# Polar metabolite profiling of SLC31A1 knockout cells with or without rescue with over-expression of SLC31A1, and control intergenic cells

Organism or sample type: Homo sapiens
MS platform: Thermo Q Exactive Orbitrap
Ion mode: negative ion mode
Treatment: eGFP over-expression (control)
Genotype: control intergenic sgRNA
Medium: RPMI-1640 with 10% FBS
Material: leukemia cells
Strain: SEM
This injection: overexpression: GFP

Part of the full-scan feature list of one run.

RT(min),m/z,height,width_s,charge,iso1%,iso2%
0.84,269.116,8.2e5,3,-,-,-
0.84,223.074,7.8e5,3,-,-,-
0.84,253.085,7.4e5,3,-,-,-
0.84,246.100,7.4e5,3,-,-,-
0.84,257.116,7.1e5,3,-,-,-
0.84,230.069,7.1e5,3,-,-,-
0.84,258.100,6.8e5,3,-,-,-
0.84,229.085,6.7e5,3,-,-,-
0.84,227.105,6.7e5,3,-,-,-
0.84,256.084,6.6e5,3,-,-,-
0.84,282.111,6.4e5,3,-,-,-
0.84,222.079,6.4e5,3,-,-,-
0.84,271.095,6.3e5,3,-,-,-
0.84,254.105,6.0e5,3,-,-,-
0.84,227.069,6.0e5,3,-,-,-
0.84,229.073,5.9e5,3,-,-,-
0.84,254.116,5.8e5,4,-,-,-
0.84,273.111,5.8e5,3,-,-,-
0.84,264.101,5.7e5,3,-,-,-
0.84,252.101,5.6e5,3,-,-,-
0.92,136.052,4.6e6,13,-,-,-
0.92,159.068,4.5e6,10,-,-,-
0.92,163.063,4.4e6,6,-,-,-
0.92,133.052,4.4e6,10,-,-,-
0.92,147.068,4.0e6,10,-,-,-
0.92,162.067,3.9e6,6,-,-,-
0.92,160.052,3.9e6,6,-,-,-
0.92,187.063,3.6e6,6,-,-,-
0.92,119.025,3.5e6,10,-,-,-
0.92,189.078,3.5e6,10,-,-,-
0.92,150.067,3.4e6,6,-,-,-
0.92,161.047,3.4e6,6,-,-,-
0.92,173.047,3.2e6,6,-,-,-
0.92,198.079,3.2e6,6,-,-,-
0.92,172.063,3.1e6,6,-,-,-
0.92,214.074,3.0e6,6,-,-,-
0.92,144.057,2.9e6,10,-,-,-
0.92,216.089,2.8e6,6,-,-,-
0.92,186.079,2.8e6,9,-,-,-
0.92,184.063,2.8e6,6,-,-,-
0.92,121.041,2.8e6,13,-,-,-
0.92,202.074,2.7e6,6,-,-,-
0.92,205.073,2.7e6,6,-,-,-
0.92,133.041,2.6e6,10,-,-,-
0.92,107.025,2.6e6,9,-,-,-
0.92,228.089,2.6e6,3,-,-,-
0.92,146.036,2.5e6,10,-,-,-
0.92,177.078,2.5e6,6,-,-,-
0.92,149.047,2.5e6,6,-,-,-
0.92,135.068,2.4e6,6,-,-,-
0.92,201.078,2.3e6,10,-,-,-
0.92,164.047,2.3e6,6,-,-,-
0.92,116.026,2.2e6,27,-,-,-
0.92,108.020,2.2e6,13,-,-,-
0.92,210.079,2.2e6,6,-,-,-
0.92,178.062,2.2e6,6,-,-,-
0.92,174.067,2.1e6,6,-,-,-
0.92,200.094,2.1e6,6,-,-,-
0.92,179.058,2.1e6,6,-,-,-
0.92,191.058,2.1e6,6,-,-,-
0.92,173.083,2.0e6,10,-,-,-
0.92,225.090,2.0e6,3,-,-,-
0.92,111.020,2.0e6,15,-,-,-
0.92,158.036,2.0e6,6,-,-,-
0.92,185.083,1.9e6,10,-,-,-
0.92,166.062,1.9e6,6,-,-,-
0.92,146.072,1.9e6,10,-,-,-
0.92,255.100,1.9e6,3,-,-,-
0.92,125.036,1.8e6,15,-,-,-
0.92,176.047,1.8e6,6,-,-,-
0.92,226.074,1.8e6,3,-,-,-
0.92,241.085,1.8e6,3,-,-,-
0.92,183.068,1.8e6,10,-,-,-
0.92,150.031,1.8e6,6,-,-,-
0.92,190.062,1.8e6,6,-,-,-
0.92,203.058,1.8e6,6,-,-,-
0.92,217.073,1.8e6,6,-,-,-
0.92,135.057,1.7e6,10,-,-,-
0.92,151.051,1.7e6,6,-,-,-
0.92,232.084,1.7e6,3,-,-,-
0.92,193.073,1.7e6,6,-,-,-
0.92,200.058,1.6e6,9,-,-,-
0.92,190.074,1.6e6,6,-,-,-
0.92,169.052,1.6e6,6,-,-,-
0.92,152.047,1.6e6,15,-,-,-
0.92,196.063,1.6e6,9,-,-,-
0.92,90.010,1.6e6,21,-,-,-
0.92,159.031,1.6e6,9,-,-,-
0.92,138.067,1.5e6,6,-,-,-
0.92,123.020,1.5e6,15,-,-,-
0.92,156.057,1.5e6,10,-,-,-
0.92,158.047,1.5e6,9,-,-,-
0.92,160.063,1.5e6,6,-,-,-
0.92,185.047,1.5e6,6,-,-,-
0.92,199.063,1.5e6,10,-,-,-
0.92,219.089,1.5e6,6,-,-,-
0.92,188.058,1.5e6,6,-,-,-
0.92,139.051,1.5e6,6,-,-,-
0.92,230.068,1.4e6,3,-,-,-
0.92,155.036,1.4e6,10,-,-,-
